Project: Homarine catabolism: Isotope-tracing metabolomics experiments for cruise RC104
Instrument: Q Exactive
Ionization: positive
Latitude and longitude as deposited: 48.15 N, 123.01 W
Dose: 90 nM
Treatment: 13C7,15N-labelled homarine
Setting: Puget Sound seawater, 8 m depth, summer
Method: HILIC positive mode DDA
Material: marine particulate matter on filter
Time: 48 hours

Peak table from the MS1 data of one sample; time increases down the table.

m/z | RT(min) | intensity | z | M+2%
345.9413 | 23.27 | 1.8e4 | - | -
95.0476 | 23.27 | 1.8e4 | - | -
186.0358 | 23.27 | 1.7e4 | - | -
123.3942 | 23.27 | 1.6e4 | - | -
503.9107 | 23.27 | 1.2e4 | - | -
74.5311 | 23.27 | 1.0e4 | - | -
219.9706 | 23.27 | 1.0e4 | - | -
260.9970 | 23.27 | 9.8e3 | - | -
295.9775 | 23.27 | 9.1e3 | - | -
159.0076 | 23.29 | 4.7e4 | - | -
176.0253 | 23.29 | 3.4e4 | - | -
412.9470 | 23.29 | 2.2e4 | - | -
142.0018 | 23.29 | 1.8e4 | - | -
134.9988 | 23.29 | 1.4e4 | - | -
319.1144 | 23.29 | 1.3e4 | - | -
145.0187 | 23.29 | 1.2e4 | - | -
140.0817 | 23.29 | 8.8e3 | - | -
124.0376 | 23.32 | 7.5e4 | - | -
99.0407 | 23.32 | 3.5e4 | - | -
144.0516 | 23.32 | 2.2e4 | - | -
161.0500 | 23.32 | 2.1e4 | - | -
216.0051 | 23.32 | 1.6e4 | - | -
255.9620 | 23.32 | 1.0e4 | - | -
243.0162 | 23.32 | 9.2e3 | - | -
98.0604 | 23.32 | 9.2e3 | - | -
279.1588 | 23.32 | 9.1e3 | - | -
118.1227 | 23.32 | 8.9e3 | - | -
127.0866 | 23.32 | 8.7e3 | - | -
145.0275 | 23.34 | 2.5e4 | - | -
142.0479 | 23.34 | 2.3e4 | - | -
183.0781 | 23.34 | 2.3e4 | - | -
127.0172 | 23.34 | 1.3e4 | - | -
123.0653 | 23.34 | 1.2e4 | - | -
237.9871 | 23.37 | 7.9e4 | - | -
125.0196 | 23.37 | 5.0e4 | - | -
238.9878 | 23.37 | 3.9e4 | - | -
140.0667 | 23.37 | 3.2e4 | - | -
77.0392 | 23.37 | 2.2e4 | - | -
144.0308 | 23.37 | 2.1e4 | - | -
224.0364 | 23.37 | 2.1e4 | - | -
307.9560 | 23.37 | 1.9e4 | - | -
311.9658 | 23.37 | 1.9e4 | - | -
199.9959 | 23.37 | 1.7e4 | - | -
289.9838 | 23.37 | 1.6e4 | - | -
102.0133 | 23.37 | 1.5e4 | - | -
200.0048 | 23.37 | 1.2e4 | - | -
145.9342 | 23.37 | 1.2e4 | - | -
137.0500 | 23.37 | 1.0e4 | - | -
122.6885 | 23.37 | 8.9e3 | - | -
184.0565 | 23.39 | 5.4e4 | - | -
237.9538 | 23.39 | 1.6e4 | - | -
167.0612 | 23.39 | 1.1e4 | - | -
524.8960 | 23.39 | 9.5e3 | - | -
151.0351 | 23.41 | 4.2e4 | - | -
236.9530 | 23.41 | 3.6e4 | - | -
267.9761 | 23.41 | 3.6e4 | - | -
289.9580 | 23.41 | 2.4e4 | - | -
303.9586 | 23.41 | 2.4e4 | - | -
268.9769 | 23.41 | 1.4e4 | - | -
167.0431 | 23.41 | 1.3e4 | - | -
269.9736 | 23.41 | 1.3e4 | - | -
345.9153 | 23.41 | 1.3e4 | - | -
101.0349 | 23.41 | 1.2e4 | - | -
140.9970 | 23.43 | 9.3e4 | - | -
195.9742 | 23.43 | 6.5e4 | - | -
223.9864 | 23.43 | 4.8e4 | - | -
222.9523 | 23.43 | 4.2e4 | - | -
221.0231 | 23.43 | 4.2e4 | - | -
154.9476 | 23.43 | 3.9e4 | - | -
302.9246 | 23.43 | 3.5e4 | - | -
179.9966 | 23.43 | 3.3e4 | - | -
239.9639 | 23.43 | 2.9e4 | - | -
198.0071 | 23.43 | 2.6e4 | - | -
304.9221 | 23.43 | 1.7e4 | - | -
161.0406 | 23.43 | 1.5e4 | - | -
238.9505 | 23.43 | 1.5e4 | - | -
134.0124 | 23.43 | 1.5e4 | - | -
181.9941 | 23.43 | 1.3e4 | - | -
117.9813 | 23.43 | 1.2e4 | - | -
304.9365 | 23.43 | 1.1e4 | - | -
180.9974 | 23.43 | 1.0e4 | - | -
197.9718 | 23.43 | 9.7e3 | - | -
228.1049 | 23.43 | 9.5e3 | - | -
200.0341 | 23.43 | 9.1e3 | - | -
327.9433 | 23.43 | 8.8e3 | - | -
244.9342 | 23.46 | 9.1e4 | 1 | 31
220.9193 | 23.46 | 5.8e4 | 1 | 17
159.0613 | 23.46 | 3.3e4 | - | -
261.9458 | 23.46 | 2.9e4 | - | -
368.8962 | 23.46 | 2.4e4 | - | -
196.9730 | 23.46 | 1.9e4 | - | -
328.9037 | 23.46 | 1.6e4 | - | -
305.9355 | 23.46 | 1.4e4 | - | -
333.9477 | 23.46 | 1.2e4 | - | -
123.3942 | 23.46 | 1.1e4 | - | -
204.9419 | 23.46 | 9.0e3 | - | -
167.0126 | 23.46 | 8.8e3 | - | -
260.9117 | 23.48 | 4.4e4 | - | -
178.9625 | 23.48 | 3.1e4 | - | -
300.9041 | 23.48 | 2.3e4 | - | -
141.0175 | 23.48 | 1.1e4 | - | -
199.1692 | 23.48 | 9.1e3 | - | -
81.5210 | 23.48 | 9.1e3 | - | -
218.9550 | 23.51 | 3.8e4 | - | -
98.9905 | 23.51 | 3.5e4 | - | -
217.1067 | 23.51 | 1.7e4 | - | -
224.9499 | 23.51 | 1.6e4 | - | -
172.9582 | 23.51 | 1.5e4 | - | -
142.9962 | 23.51 | 1.2e4 | - | -
175.0535 | 23.51 | 1.2e4 | - | -
221.9866 | 23.53 | 1.9e4 | - | -
142.0054 | 23.53 | 1.7e4 | - | -
327.9174 | 23.53 | 1.2e4 | - | -
466.8354 | 23.53 | 9.9e3 | - | -
219.9891 | 23.55 | 6.2e4 | - | -
220.9897 | 23.55 | 1.8e4 | - | -
417.8708 | 23.55 | 1.2e4 | - | -
124.0105 | 23.55 | 1.1e4 | - | -
175.1187 | 23.55 | 1.1e4 | - | -
264.9092 | 23.55 | 9.2e3 | - | -
497.8294 | 23.58 | 1.7e4 | - | -
198.9618 | 23.58 | 1.6e4 | - | -
477.8331 | 23.58 | 1.6e4 | - | -
142.0142 | 23.58 | 1.5e4 | - | -
103.5515 | 23.58 | 1.4e4 | - | -
550.8122 | 23.58 | 1.3e4 | - | -
304.9014 | 23.58 | 1.2e4 | - | -
74.0330 | 23.58 | 1.1e4 | - | -
288.9239 | 23.60 | 4.4e4 | - | -
156.0766 | 23.60 | 2.3e4 | - | -
588.8056 | 23.60 | 1.6e4 | - | -
654.7773 | 23.60 | 1.4e4 | - | -
220.9525 | 23.60 | 1.2e4 | - | -
223.9531 | 23.60 | 1.2e4 | - | -
128.9783 | 23.62 | 3.3e4 | - | -
219.0471 | 23.62 | 3.1e4 | - | -
184.9611 | 23.62 | 1.5e4 | - | -
230.0842 | 23.62 | 1.3e4 | - | -
99.5314 | 23.64 | 6.5e4 | - | -
167.0095 | 23.64 | 2.6e4 | - | -
310.9058 | 23.64 | 2.6e4 | - | -
113.0711 | 23.64 | 2.1e4 | - | -
139.9629 | 23.64 | 1.7e4 | - | -
177.9761 | 23.64 | 1.5e4 | - | -
98.9906 | 23.66 | 5.3e4 | - | -
326.8833 | 23.66 | 3.1e4 | - | -
114.1109 | 23.66 | 2.1e4 | - | -
164.9299 | 23.66 | 1.5e4 | - | -
199.1803 | 23.66 | 1.4e4 | - | -
112.0620 | 23.68 | 2.7e4 | - | -
136.0214 | 23.68 | 2.3e4 | - | -
180.9894 | 23.68 | 2.1e4 | - | -
87.0557 | 23.68 | 1.9e4 | - | -
352.8957 | 23.68 | 1.7e4 | - | -
119.0816 | 23.68 | 1.6e4 | - | -
213.2812 | 23.68 | 1.6e4 | - | -
99.0556 | 23.68 | 1.4e4 | - | -
110.0715 | 23.70 | 3.0e4 | - | -
317.0776 | 23.70 | 3.0e4 | - | -
180.0727 | 23.70 | 2.8e4 | - | -
572.8057 | 23.70 | 2.5e4 | - | -
163.9778 | 23.72 | 6.3e4 | - | -
316.0437 | 23.72 | 1.8e4 | - | -
140.0167 | 23.73 | 9.3e4 | - | -
128.9260 | 23.73 | 8.6e4 | - | -
350.8983 | 23.73 | 7.0e4 | - | -
165.0302 | 23.73 | 4.5e4 | - | -
164.9619 | 23.73 | 4.4e4 | - | -
234.1149 | 23.73 | 2.6e4 | - | -
128.9797 | 23.75 | 8.3e4 | - | -
80.9483 | 23.75 | 3.0e4 | - | -
170.0268 | 23.75 | 2.1e4 | - | -
160.9646 | 23.77 | 8.5e4 | - | -
416.8699 | 23.77 | 5.2e4 | - | -
227.9398 | 23.77 | 2.9e4 | - | -
128.9342 | 23.77 | 2.4e4 | - | -
186.9120 | 23.77 | 2.3e4 | - | -
107.0705 | 23.77 | 2.3e4 | - | -
227.9702 | 23.78 | 5.5e4 | - | -
128.9688 | 23.78 | 5.1e4 | - | -
128.9738 | 23.78 | 4.9e4 | - | -
508.8350 | 23.78 | 2.9e4 | - | -
228.9405 | 23.78 | 2.8e4 | - | -
391.8654 | 23.78 | 2.4e4 | - | -
93.0218 | 23.78 | 2.4e4 | - | -
180.9637 | 23.80 | 8.8e4 | - | -
80.9803 | 23.80 | 6.1e4 | - | -
294.9120 | 23.80 | 4.3e4 | - | -
83.0392 | 23.80 | 3.8e4 | - | -
246.9111 | 23.80 | 3.4e4 | - | -
94.0655 | 23.80 | 3.0e4 | - | -
524.8110 | 23.80 | 2.8e4 | - | -
95.5459 | 23.80 | 2.6e4 | - | -
142.0041 | 23.80 | 2.3e4 | - | -
83.0380 | 23.81 | 7.5e4 | - | -
205.9347 | 23.83 | 3.2e4 | - | -
184.9197 | 23.83 | 3.1e4 | - | -
488.8686 | 23.83 | 2.6e4 | - | -
138.9827 | 23.85 | 3.7e4 | - | -
234.0768 | 23.85 | 3.6e4 | - | -
